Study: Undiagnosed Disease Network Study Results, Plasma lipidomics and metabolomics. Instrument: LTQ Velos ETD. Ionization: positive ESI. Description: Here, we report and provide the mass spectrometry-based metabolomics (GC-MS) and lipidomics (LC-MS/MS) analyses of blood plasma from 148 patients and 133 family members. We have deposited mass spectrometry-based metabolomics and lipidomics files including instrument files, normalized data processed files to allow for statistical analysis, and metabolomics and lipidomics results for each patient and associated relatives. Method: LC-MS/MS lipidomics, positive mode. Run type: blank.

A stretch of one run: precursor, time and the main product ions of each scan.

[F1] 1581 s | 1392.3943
Ion at 847.5049, int. 87 / Ion at 1307.6504, int. 150 / Ion at 1311.9967, int. 90 / Ion at 1317.0085, int. 65 / Ion at 1327.1913, int. 299 / Ion at 1327.9877, int. 41 / Ion at 1331.7404, int. 76 / Ion at 1333.4502, int. 124 / Ion at 1334.9463, int. 144 / Ion at 1342.5275, int. 140 / Ion at 1353.8157, int. 51 / Ion at 1356.2395, int. 222 / Ion at 1358.2037, int. 86 / Ion at 1360.6775, int. 224 / Ion at 1362.1903, int. 163 / Ion at 1362.9838, int. 130 / Ion at 1374.0027, int. 776 / Ion at 1374.9562, int. 999 / Ion at 1375.6765, int. 264 / Ion at 1384.2098, int. 167

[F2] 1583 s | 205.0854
Ion at 97.9046, int. 95 / Ion at 104.0703, int. 414 / Ion at 105.0737, int. 226 / Ion at 199.8635, int. 110 / Ion at 205.0864, int. 999

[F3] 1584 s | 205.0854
Ion at 104.0500, int. 221 / Ion at 105.1227, int. 166 / Ion at 145.0200, int. 109 / Ion at 147.0350, int. 68 / Ion at 148.9923, int. 999 / Ion at 163.9319, int. 333 / Ion at 182.1881, int. 24

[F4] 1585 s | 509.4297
Ion at 123.0228, int. 46 / Ion at 154.0497, int. 332 / Ion at 355.3393, int. 28 / Ion at 356.2014, int. 999 / Ion at 357.2395, int. 40 / Ion at 449.3119, int. 32 / Ion at 451.3410, int. 26 / Ion at 478.3424, int. 287 / Ion at 479.2862, int. 30 / Ion at 491.4059, int. 36 / Ion at 492.2509, int. 22

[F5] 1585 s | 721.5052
Ion at 159.1418, int. 608 / Ion at 199.8472, int. 599 / Ion at 206.8266, int. 474 / Ion at 326.2488, int. 477 / Ion at 397.2750, int. 687 / Ion at 408.1501, int. 546 / Ion at 456.4798, int. 705 / Ion at 469.2071, int. 651 / Ion at 595.3327, int. 999 / Ion at 662.5310, int. 635

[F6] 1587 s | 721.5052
Ion at 237.0662, int. 100 / Ion at 311.2371, int. 111 / Ion at 320.2572, int. 159 / Ion at 391.1190, int. 135 / Ion at 397.3040, int. 358 / Ion at 442.2515, int. 93 / Ion at 463.2991, int. 96 / Ion at 469.1493, int. 220 / Ion at 521.0632, int. 144 / Ion at 537.3033, int. 267 / Ion at 593.3851, int. 170 / Ion at 594.3386, int. 298 / Ion at 595.2850, int. 982 / Ion at 596.1446, int. 301 / Ion at 619.5635, int. 140 / Ion at 632.2834, int. 98 / Ion at 636.2312, int. 999 / Ion at 658.3579, int. 95 / Ion at 659.1904, int. 137 / Ion at 661.3574, int. 619 / Ion at 662.3879, int. 126 / Ion at 663.6629, int. 304 / Ion at 667.6209, int. 197 / Ion at 675.3654, int. 161 / Ion at 685.3531, int. 207 / Ion at 702.8173, int. 700 / Ion at 703.5333, int. 733 / Ion at 704.4776, int. 645

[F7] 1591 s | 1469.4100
Ion at 1353.8014, int. 617 / Ion at 1409.0232, int. 411 / Ion at 1409.8801, int. 831 / Ion at 1417.1552, int. 536 / Ion at 1426.9729, int. 405 / Ion at 1433.4663, int. 736 / Ion at 1449.6169, int. 716 / Ion at 1450.6205, int. 496 / Ion at 1451.6979, int. 999 / Ion at 1467.4684, int. 318

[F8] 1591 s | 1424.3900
Ion at 295.1058, int. 25 / Ion at 324.9562, int. 232 / Ion at 326.9592, int. 71 / Ion at 340.9997, int. 415 / Ion at 355.0047, int. 762 / Ion at 358.9599, int. 57 / Ion at 369.1068, int. 63 / Ion at 415.1126, int. 86 / Ion at 429.0043, int. 999 / Ion at 502.0742, int. 34 / Ion at 503.0357, int. 438 / Ion at 577.1271, int. 27 / Ion at 1169.2424, int. 22 / Ion at 1389.0631, int. 26 / Ion at 1405.8732, int. 48 / Ion at 1407.1075, int. 154

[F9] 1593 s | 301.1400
Ion at 106.1204, int. 552 / Ion at 129.0374, int. 179 / Ion at 140.1067, int. 520 / Ion at 175.0950, int. 244 / Ion at 223.1186, int. 370 / Ion at 227.0039, int. 188 / Ion at 228.1802, int. 476 / Ion at 240.1808, int. 270 / Ion at 245.1768, int. 883 / Ion at 269.8815, int. 269 / Ion at 283.2502, int. 999 / Ion at 284.0576, int. 245

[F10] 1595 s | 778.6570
Ion at 133.0862, int. 30 / Ion at 146.9162, int. 24 / Ion at 156.9849, int. 26 / Ion at 171.1201, int. 64 / Ion at 193.0169, int. 85 / Ion at 209.0114, int. 198 / Ion at 219.1546, int. 25 / Ion at 221.0480, int. 999 / Ion at 225.0060, int. 100 / Ion at 227.0210, int. 59 / Ion at 233.1053, int. 31 / Ion at 237.0428, int. 920 / Ion at 239.0585, int. 464 / Ion at 243.0157, int. 37 / Ion at 253.0377, int. 302 / Ion at 255.0532, int. 114 / Ion at 262.0767, int. 28 / Ion at 271.0483, int. 137 / Ion at 276.0363, int. 23 / Ion at 294.7227, int. 26 / Ion at 324.1082, int. 23 / Ion at 473.3264, int. 57 / Ion at 491.3375, int. 41 / Ion at 521.2105, int. 30 / Ion at 567.0350, int. 26 / Ion at 655.4298, int. 28 / Ion at 677.0636, int. 24

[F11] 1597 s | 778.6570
Ion at 731.5013, int. 58 / Ion at 742.9395, int. 158 / Ion at 743.5745, int. 999 / Ion at 760.7325, int. 118 / Ion at 761.5607, int. 162

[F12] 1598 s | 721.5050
Ion at 336.2495, int. 103 / Ion at 397.3885, int. 430 / Ion at 435.2626, int. 93 / Ion at 437.3655, int. 213 / Ion at 512.9208, int. 126 / Ion at 536.3312, int. 138 / Ion at 580.3422, int. 162 / Ion at 594.3534, int. 245 / Ion at 595.3332, int. 707 / Ion at 604.1234, int. 108 / Ion at 606.6707, int. 147 / Ion at 617.4513, int. 167 / Ion at 619.1484, int. 97 / Ion at 630.7979, int. 110 / Ion at 636.2518, int. 897 / Ion at 642.4698, int. 103 / Ion at 650.5799, int. 134 / Ion at 658.3656, int. 110 / Ion at 661.5094, int. 645 / Ion at 662.3101, int. 97 / Ion at 663.5201, int. 477 / Ion at 685.5089, int. 291 / Ion at 686.4334, int. 193 / Ion at 701.2836, int. 109 / Ion at 702.8104, int. 999 / Ion at 703.6576, int. 593 / Ion at 704.4612, int. 587 / Ion at 711.5953, int. 147

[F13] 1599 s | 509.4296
Ion at 123.0455, int. 46 / Ion at 154.0789, int. 353 / Ion at 248.3051, int. 24 / Ion at 356.2242, int. 999 / Ion at 357.2556, int. 79 / Ion at 449.3650, int. 34 / Ion at 478.3987, int. 279 / Ion at 479.3705, int. 40 / Ion at 491.3833, int. 60

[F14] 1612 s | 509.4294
Ion at 123.1024, int. 23 / Ion at 154.0710, int. 256 / Ion at 356.1826, int. 999 / Ion at 357.1725, int. 41 / Ion at 449.3914, int. 40 / Ion at 478.2908, int. 232 / Ion at 479.3027, int. 21 / Ion at 491.4168, int. 73

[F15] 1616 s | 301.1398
Ion at 129.1351, int. 43 / Ion at 155.0889, int. 29 / Ion at 173.2065, int. 240 / Ion at 215.1613, int. 113 / Ion at 221.0978, int. 99 / Ion at 235.1360, int. 25 / Ion at 240.2233, int. 214 / Ion at 241.0808, int. 80 / Ion at 245.1064, int. 179 / Ion at 265.2564, int. 67 / Ion at 270.0652, int. 38 / Ion at 273.0720, int. 121 / Ion at 283.2281, int. 189 / Ion at 284.2563, int. 57 / Ion at 301.1382, int. 999

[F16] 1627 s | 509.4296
Ion at 123.0585, int. 21 / Ion at 154.0412, int. 308 / Ion at 356.1794, int. 999 / Ion at 357.1084, int. 52 / Ion at 449.2861, int. 44 / Ion at 478.3857, int. 272 / Ion at 479.2358, int. 21 / Ion at 491.4572, int. 30 / Ion at 492.5268, int. 31

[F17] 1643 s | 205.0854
Ion at 90.8864, int. 204 / Ion at 94.8965, int. 178 / Ion at 104.0704, int. 647 / Ion at 133.1267, int. 195 / Ion at 135.0694, int. 200 / Ion at 145.0321, int. 176 / Ion at 205.0868, int. 999

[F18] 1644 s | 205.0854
Ion at 104.0808, int. 232 / Ion at 105.0788, int. 351 / Ion at 123.1034, int. 48 / Ion at 148.9946, int. 999 / Ion at 163.9463, int. 200

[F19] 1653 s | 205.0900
Ion at 100.1112, int. 213 / Ion at 104.0704, int. 594 / Ion at 105.0734, int. 355 / Ion at 107.0816, int. 153 / Ion at 205.0862, int. 999

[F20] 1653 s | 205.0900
Ion at 104.1035, int. 148 / Ion at 105.0903, int. 144 / Ion at 118.1031, int. 28 / Ion at 146.9344, int. 76 / Ion at 149.0031, int. 999 / Ion at 164.0170, int. 136 / Ion at 187.1256, int. 69

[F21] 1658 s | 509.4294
Ion at 123.0256, int. 22 / Ion at 154.0814, int. 345 / Ion at 356.2175, int. 999 / Ion at 357.2483, int. 63 / Ion at 449.1880, int. 51 / Ion at 478.2979, int. 337 / Ion at 479.5188, int. 23 / Ion at 491.2034, int. 110

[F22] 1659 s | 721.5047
Ion at 397.2133, int. 333 / Ion at 398.3866, int. 205 / Ion at 413.3598, int. 120 / Ion at 421.3264, int. 143 / Ion at 465.4860, int. 159 / Ion at 585.2084, int. 134 / Ion at 594.4171, int. 389 / Ion at 595.3272, int. 797 / Ion at 596.2590, int. 119 / Ion at 605.3339, int. 131 / Ion at 608.8042, int. 166 / Ion at 633.6429, int. 125 / Ion at 635.7324, int. 304 / Ion at 636.4357, int. 208 / Ion at 637.0519, int. 129 / Ion at 661.5112, int. 532 / Ion at 663.4470, int. 215 / Ion at 665.4528, int. 221 / Ion at 674.9717, int. 340 / Ion at 675.9744, int. 183 / Ion at 679.5375, int. 310 / Ion at 686.6119, int. 158 / Ion at 691.5838, int. 239 / Ion at 702.5672, int. 770 / Ion at 703.6075, int. 999 / Ion at 704.6286, int. 284 / Ion at 712.3935, int. 135 / Ion at 713.2798, int. 146

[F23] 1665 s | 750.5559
Ion at 247.1059, int. 20 / Ion at 551.5439, int. 21 / Ion at 607.3107, int. 175 / Ion at 663.3491, int. 999 / Ion at 663.9671, int. 43 / Ion at 664.9818, int. 32 / Ion at 692.5964, int. 39 / Ion at 707.7709, int. 26 / Ion at 715.5853, int. 58 / Ion at 732.6111, int. 123

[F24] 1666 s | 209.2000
Ion at 83.0976, int. 21 / Ion at 139.0627, int. 336 / Ion at 148.9892, int. 999 / Ion at 152.1481, int. 31 / Ion at 165.7971, int. 29 / Ion at 167.0112, int. 381 / Ion at 182.1465, int. 350 / Ion at 191.0378, int. 710

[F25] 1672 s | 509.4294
Ion at 123.0456, int. 36 / Ion at 154.0406, int. 274 / Ion at 155.0937, int. 25 / Ion at 356.1930, int. 999 / Ion at 357.2986, int. 58 / Ion at 449.3424, int. 22 / Ion at 451.2273, int. 22 / Ion at 478.3367, int. 264 / Ion at 479.3790, int. 63 / Ion at 491.3583, int. 88 / Ion at 492.3661, int. 23

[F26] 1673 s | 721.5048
Ion at 227.1513, int. 74 / Ion at 228.1725, int. 52 / Ion at 251.1115, int. 55 / Ion at 295.2666, int. 55 / Ion at 352.1319, int. 78 / Ion at 369.0648, int. 52 / Ion at 397.2910, int. 59 / Ion at 413.1978, int. 66 / Ion at 419.1667, int. 65 / Ion at 420.1090, int. 52 / Ion at 464.2073, int. 150 / Ion at 468.9147, int. 112 / Ion at 507.4241, int. 57 / Ion at 515.0582, int. 66 / Ion at 578.2828, int. 55 / Ion at 580.4179, int. 78 / Ion at 594.4790, int. 260 / Ion at 595.2817, int. 295 / Ion at 636.4119, int. 390 / Ion at 661.5884, int. 456 / Ion at 663.0302, int. 365 / Ion at 668.8384, int. 61 / Ion at 677.3741, int. 96 / Ion at 685.5948, int. 129 / Ion at 686.5623, int. 92 / Ion at 702.9317, int. 244 / Ion at 703.8049, int. 999 / Ion at 704.6869, int. 114

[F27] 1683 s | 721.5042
Ion at 287.1635, int. 345 / Ion at 297.2097, int. 172 / Ion at 326.2246, int. 154 / Ion at 368.3280, int. 228 / Ion at 415.4284, int. 167 / Ion at 443.1042, int. 173 / Ion at 469.1764, int. 238 / Ion at 499.2072, int. 297 / Ion at 504.4713, int. 202 / Ion at 579.3912, int. 165 / Ion at 580.3431, int. 231 / Ion at 581.3241, int. 219 / Ion at 585.1558, int. 174 / Ion at 594.5402, int. 747 / Ion at 595.3013, int. 250 / Ion at 603.2990, int. 237 / Ion at 619.5167, int. 205 / Ion at 636.2943, int. 617 / Ion at 642.7355, int. 324 / Ion at 661.3444, int. 545 / Ion at 662.0959, int. 179 / Ion at 663.5062, int. 796 / Ion at 678.2839, int. 294 / Ion at 685.6234, int. 191 / Ion at 686.6340, int. 223 / Ion at 691.3995, int. 337 / Ion at 703.3912, int. 981 / Ion at 704.4194, int. 999

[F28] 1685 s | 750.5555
Ion at 607.4315, int. 74 / Ion at 635.4202, int. 24 / Ion at 639.2054, int. 26 / Ion at 663.4345, int. 999 / Ion at 690.3427, int. 62 / Ion at 692.5250, int. 32 / Ion at 703.5784, int. 22 / Ion at 705.7466, int. 23 / Ion at 714.7701, int. 44 / Ion at 715.6530, int. 51 / Ion at 720.6707, int. 38 / Ion at 732.6978, int. 113 / Ion at 733.6257, int. 50

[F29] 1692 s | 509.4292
Ion at 123.0682, int. 65 / Ion at 154.0497, int. 330 / Ion at 154.8816, int. 21 / Ion at 356.2132, int. 999 / Ion at 357.2484, int. 48 / Ion at 449.4276, int. 42 / Ion at 451.1366, int. 29 / Ion at 478.3289, int. 331 / Ion at 479.2971, int. 38 / Ion at 491.2902, int. 41 / Ion at 492.3304, int. 35

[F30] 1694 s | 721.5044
Ion at 239.1454, int. 232 / Ion at 307.1429, int. 234 / Ion at 373.4208, int. 318 / Ion at 382.4280, int. 510 / Ion at 397.3286, int. 284 / Ion at 466.4567, int. 410 / Ion at 484.4633, int. 274 / Ion at 547.3572, int. 264 / Ion at 580.6747, int. 456 / Ion at 593.3141, int. 442 / Ion at 594.3209, int. 258 / Ion at 595.2224, int. 999 / Ion at 621.3376, int. 605 / Ion at 636.2083, int. 976 / Ion at 643.5983, int. 372 / Ion at 648.9559, int. 266 / Ion at 660.6061, int. 535 / Ion at 661.6265, int. 573 / Ion at 663.3454, int. 504 / Ion at 685.8173, int. 486 / Ion at 689.8002, int. 236 / Ion at 694.2903, int. 321 / Ion at 702.6484, int. 669 / Ion at 703.6198, int. 725 / Ion at 704.3139, int. 963 / Ion at 705.0296, int. 249 / Ion at 706.0952, int. 288 / Ion at 713.2321, int. 510
